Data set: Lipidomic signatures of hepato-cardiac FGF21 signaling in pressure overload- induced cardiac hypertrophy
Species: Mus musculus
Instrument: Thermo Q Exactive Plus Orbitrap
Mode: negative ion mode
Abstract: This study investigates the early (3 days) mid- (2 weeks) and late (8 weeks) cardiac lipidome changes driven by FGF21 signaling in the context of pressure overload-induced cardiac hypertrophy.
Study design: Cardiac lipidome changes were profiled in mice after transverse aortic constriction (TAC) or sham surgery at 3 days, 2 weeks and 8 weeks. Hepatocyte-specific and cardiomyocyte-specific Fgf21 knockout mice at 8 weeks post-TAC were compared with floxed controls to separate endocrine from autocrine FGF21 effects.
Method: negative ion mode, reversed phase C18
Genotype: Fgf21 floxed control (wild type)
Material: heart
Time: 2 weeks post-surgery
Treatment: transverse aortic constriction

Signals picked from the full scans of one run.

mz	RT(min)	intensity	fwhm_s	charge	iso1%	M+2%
601.031	12.03	7.8e4	208	-	-	-
215.013	12.04	7.3e4	139	-	-	-
429.017	12.04	6.3e4	17	-	-	-
874.477	12.06	8.7e4	18	-	-	-
413.006	12.06	7.9e4	138	-	-	-
449.024	12.06	7.5e4	119	-	-	-
1004.591	12.06	7.2e4	13	1	72	-
230.988	12.07	7.4e4	9	-	-	-
253.010	12.08	6.7e4	97	-	-	-
826.471	12.09	2.1e5	12	1	54	-
206.988	12.09	1.0e5	94	-	-	-
347.014	12.09	6.5e4	78	-	-	-
377.025	12.09	6.3e4	68	-	-	-
983.541	12.10	8.6e4	32	-	-	-
772.587	12.15	1.5e5	15	-	-	-
212.997	12.15	9.8e4	8	-	-	-
245.004	12.15	7.9e4	8	-	-	-
769.624	12.15	6.9e4	4	-	-	-
943.622	12.15	6.5e4	19	-	-	-
501.036	12.16	9.3e4	117	-	-	-
894.625	12.16	7.7e4	16	-	-	-
194.923	12.16	7.1e4	168	-	-	-
513.036	12.16	6.8e4	176	-	-	-
707.054	12.16	6.7e4	31	-	-	-
599.035	12.16	6.5e4	117	-	-	-
369.000	12.17	9.8e4	149	-	-	-
409.031	12.17	6.9e4	85	-	-	-
347.034	12.17	6.7e4	37	-	-	-
475.022	12.17	6.7e4	50	-	-	-
947.589	12.19	1.0e5	27	-	-	-
769.614	12.19	9.9e4	5	-	-	-
230.988	12.19	8.4e4	11	-	-	-
222.884	12.19	8.1e4	10	-	-	-
435.028	12.19	6.8e4	178	-	-	-
463.003	12.19	6.6e4	37	-	-	-
901.599	12.20	8.8e4	16	-	-	-
427.021	12.20	6.4e4	161	-	-	-
982.540	12.21	2.3e5	28	-	-	-
757.559	12.21	1.6e5	12	1	29	-
822.581	12.21	1.0e5	27	-	-	-
214.993	12.21	9.7e4	241	-	-	-
575.053	12.21	6.7e4	146	-	-	-
239.014	12.21	6.7e4	50	-	-	-
946.586	12.22	1.7e5	30	-	-	-
415.022	12.22	1.1e5	147	-	-	-
780.583	12.22	1.1e5	13	-	-	-
319.003	12.22	8.5e4	64	-	-	-
773.591	12.22	7.6e4	13	-	-	-
281.006	12.22	6.9e4	38	-	-	-
385.031	12.22	6.7e4	148	-	-	-
185.002	12.22	6.4e4	159	-	-	-
212.997	12.23	1.0e5	3	-	-	-
764.561	12.23	9.5e4	13	-	-	-
459.028	12.23	6.5e4	98	-	-	-
437.023	12.24	1.2e5	128	-	-	-
978.575	12.24	1.1e5	15	-	-	-
772.588	12.25	1.4e5	8	-	-	-
164.996	12.25	8.9e4	122	-	-	-
980.540	12.26	1.9e5	31	-	-	-
900.596	12.27	1.3e5	25	-	-	-
301.012	12.27	8.5e4	120	-	-	-
238.995	12.27	7.7e4	153	-	-	-
849.599	12.29	7.4e4	27	-	-	-
359.014	12.29	7.1e4	43	-	-	-
222.999	12.30	1.2e5	150	-	-	-
197.002	12.30	1.0e5	163	-	-	-
257.005	12.30	8.3e4	114	-	-	-
678.530	12.31	2.4e5	10	1	43	-
230.988	12.31	8.6e4	15	-	-	-
563.034	12.31	6.5e4	114	-	-	-
323.014	12.32	1.4e5	150	-	-	-
367.020	12.32	6.8e4	150	-	-	-
222.884	12.32	6.7e4	5	-	-	-
797.581	12.33	8.4e4	15	-	-	-
339.009	12.34	1.2e5	93	-	-	-
245.004	12.34	8.1e4	9	-	-	-
435.008	12.34	6.8e4	177	-	-	-
268.986	12.35	7.1e4	59	-	-	-
600.514	12.36	8.2e4	7	-	-	-
943.501	12.38	1.5e5	12	1	55	-
212.997	12.40	9.1e4	11	-	-	-
768.556	12.41	2.8e5	14	1	55	-
625.050	12.41	6.6e4	87	-	-	-
209.004	12.43	1.1e5	125	-	-	-
844.587	12.43	9.8e4	11	1	72	-
212.997	12.44	8.5e4	9	-	-	-
195.007	12.44	6.6e4	43	-	-	-
298.866	12.44	6.5e4	42	-	-	-
245.004	12.45	9.3e4	11	-	-	-
314.861	12.47	9.3e4	38	-	-	-
315.008	12.47	8.1e4	111	-	-	-
967.501	12.48	1.0e5	12	1	63	-
334.824	12.48	7.7e4	34	-	-	-
210.916	12.48	6.7e4	36	-	-	-
216.846	12.51	9.4e4	36	-	-	-
250.995	12.53	1.4e5	248	-	-	-
301.956	12.54	1.7e5	34	-	-	-
289.012	12.54	7.9e4	80	-	-	-
882.625	12.55	3.2e5	17	1	55	-
187.106	12.58	7.9e4	197	-	-	-
